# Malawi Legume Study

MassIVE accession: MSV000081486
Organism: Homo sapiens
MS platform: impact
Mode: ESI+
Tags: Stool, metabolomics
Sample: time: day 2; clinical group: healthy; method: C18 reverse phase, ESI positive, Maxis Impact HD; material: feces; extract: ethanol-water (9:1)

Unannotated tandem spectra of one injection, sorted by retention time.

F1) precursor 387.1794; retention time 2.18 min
strong (>30%): 351.6614 387.1790
medium (5-30%): 207.0418 208.9635 280.1188 285.1477 294.9738 301.1371 309.6663 332.1065 333.7845 336.1644 337.1571 345.0525

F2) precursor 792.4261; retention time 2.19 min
strong (>30%): 371.1915 664.3640 792.4301
medium (5-30%): 126.0610 138.0568 178.0928 195.1121 256.1275 266.1814 274.1364 294.1793 433.9513 472.4910 665.3778

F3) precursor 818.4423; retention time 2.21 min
strong (>30%): 155.0814 371.1920 818.4390
medium (5-30%): 127.0867 219.9704 266.1898 274.1316 275.1360 293.0004 294.1746 349.1893 372.1922 426.1715 664.3818

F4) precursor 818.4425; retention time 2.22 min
strong (>30%): 371.1908 818.4325
medium (5-30%): 155.0783 171.1153 181.1344 224.1331 252.1379 274.1403 293.0096 363.2399 372.1971 448.2562 664.3376 664.3929

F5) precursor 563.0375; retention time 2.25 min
strong (>30%): 293.0169
medium (5-30%): 156.0111 236.0778 271.0299 294.0199 295.0114 297.0508 308.0211 311.0230 399.2946 425.1930 503.9206 509.7365 531.5773

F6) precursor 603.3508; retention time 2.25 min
strong (>30%): 213.1257 391.2342 603.3499
medium (5-30%): 126.0573 195.1095 266.1926 292.1640 294.1765 337.1045 363.2408 392.2359 441.0069 506.2971 507.2970

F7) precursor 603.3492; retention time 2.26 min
strong (>30%): 603.3472
medium (5-30%): 126.0540 195.1095 204.0890 213.1220 294.1803 337.1075 379.1813 391.2342 392.2418 472.3718 506.2999
weak (<5%): 274.0970 363.0102

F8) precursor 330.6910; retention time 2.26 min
strong (>30%): 116.0700 127.0858 155.0813 213.1232
medium (5-30%): 121.0674 136.0749 149.0627 156.0124 159.1114 225.1141 234.1066 252.1370 273.1527 319.0428

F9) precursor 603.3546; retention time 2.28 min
strong (>30%): 603.3533
medium (5-30%): 195.1151 196.1189 213.1005 213.1230 214.1275 292.1664 294.1880 363.2416 391.2301 393.2325 439.5270 506.2996 522.7303

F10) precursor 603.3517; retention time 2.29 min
strong (>30%): 363.2379 603.3504
medium (5-30%): 127.0866 167.1198 195.1125 213.1243 294.1770 296.2001 313.8140 391.2038 391.2328 506.2923 507.2947 519.2780

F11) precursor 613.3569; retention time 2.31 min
strong (>30%): 298.1760 613.3568
medium (5-30%): 171.1150 197.1242 204.0881 217.1124 299.1812 316.0083 373.4017 397.2457 501.7639 519.2417 535.8608 559.4241

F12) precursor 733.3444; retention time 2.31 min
strong (>30%): 371.1950
medium (5-30%): 126.0564 169.0975 171.1092 201.1199 204.0849 274.1405 294.1819 314.1605 365.2187 576.1791 655.6638 678.9874 731.3885

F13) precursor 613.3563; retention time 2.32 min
strong (>30%): 613.3586
medium (5-30%): 169.1351 186.0740 197.1276 199.1050 217.1161 218.1264 281.1673 296.1951 298.1393 298.1710 369.2523 397.2457 452.4247

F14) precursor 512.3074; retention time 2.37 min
strong (>30%): 171.1134 298.1716 397.2433 512.3076
medium (5-30%): 116.0721 169.1341 171.1464 197.1316 199.1085 200.1127 215.1374 299.1726 398.2480 486.4644

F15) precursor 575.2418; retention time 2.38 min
strong (>30%): 75.0427 126.0537 169.0944 213.1231 266.1479 502.2262 502.7231
medium (5-30%): 141.1004 186.0753 245.1128 337.2285 342.1642 365.2160 400.6826

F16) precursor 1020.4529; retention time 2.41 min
strong (>30%): 213.1229 1020.4510
medium (5-30%): 186.0740 204.0863 301.1364 371.1895 394.1647 402.1792 459.2036 504.2199 654.2957 671.3095 874.3798 875.4159

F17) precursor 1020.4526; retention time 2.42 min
strong (>30%): 213.1248 874.3970 1020.4520
medium (5-30%): 126.0555 204.0872 214.1285 239.0829 273.1343 301.1294 371.1950 504.2244 558.2753 671.3143 875.4100

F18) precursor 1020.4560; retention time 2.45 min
strong (>30%): 213.1240 1020.4567
medium (5-30%): 169.0712 204.0876 270.1485 273.1332 301.1308 371.2023 402.1801 605.2684 644.2642 671.3082 672.3102 875.3674

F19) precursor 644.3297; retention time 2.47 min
strong (>30%): 213.1238
medium (5-30%): 126.0585 166.0629 168.0665 282.0063 357.9298 360.0739 455.1157 481.9664 517.4529 532.3492 591.6400 614.4832 641.8076

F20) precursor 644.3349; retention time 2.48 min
strong (>30%): 213.1237
medium (5-30%): 176.0340 270.8997 300.1518 343.1771 441.1273 447.0889 467.5016 468.1055 532.4989 534.9147 545.1174 551.8126 622.0224

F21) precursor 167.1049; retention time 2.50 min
strong (>30%): 84.9591 167.1072
medium (5-30%): 85.9581 102.9679 108.0042 119.0570 121.0675 125.9851 126.0859 144.0004 151.0136 155.0482 157.0527 162.0062

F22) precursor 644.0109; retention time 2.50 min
strong (>30%): 213.1235 644.0189
medium (5-30%): 116.0720 133.9635 330.9990 357.1411 378.3819 457.4272 494.0098 549.0760 571.7830 576.2370 586.8191 589.1223

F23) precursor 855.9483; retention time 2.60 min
strong (>30%): 371.1938
medium (5-30%): 169.0959 199.1094 214.1167 217.1226 274.1395 372.1924 495.3187 664.3707 665.3742 683.2566 683.3103 697.9987 853.7286

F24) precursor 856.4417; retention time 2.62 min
strong (>30%): 371.1936
medium (5-30%): 204.0895 266.1584 274.1341 296.1577 369.2092 372.1978 422.2350 468.2077 664.3703 683.3029 748.6172 780.1478
weak (<5%): 539.7121

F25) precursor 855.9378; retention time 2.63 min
strong (>30%): 371.1924
medium (5-30%): 169.0937 169.1281 195.1197 261.1838 266.1554 274.1401 337.2108 372.1978 468.2130 655.2765 664.3815 665.3705 738.2797

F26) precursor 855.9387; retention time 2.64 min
strong (>30%): 371.1964
medium (5-30%): 98.0673 167.1199 169.0947 274.1382 296.1604 314.1705 365.2196 371.1394 372.1899 664.3812 665.3492 717.0240 846.9433

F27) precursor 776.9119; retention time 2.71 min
strong (>30%): 213.1241
medium (5-30%): 213.0938 214.1233 217.1229 365.2209 499.2277 506.3016 510.2790 544.0155 637.2957 644.0062 657.3709 670.8407 721.3647

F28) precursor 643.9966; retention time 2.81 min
strong (>30%): 129.0965 155.0837 281.0618 372.1975 383.9050 385.4444 387.3550 478.1236 484.8094 492.4930 528.8074 544.9850 585.7907 642.3782

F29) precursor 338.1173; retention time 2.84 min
strong (>30%): 129.0701 136.0666 171.1163 194.9824 201.1011 239.0450 241.1267 250.0527 252.0847 262.1727 285.9262 309.3650 320.0501 336.1843

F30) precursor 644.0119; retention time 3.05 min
strong (>30%): 644.0102
medium (5-30%): 260.8156 271.1423 383.6523 388.2251 447.3691 519.4998 555.4902 574.2181 602.0316 605.1656 622.7942 640.3455 641.3146
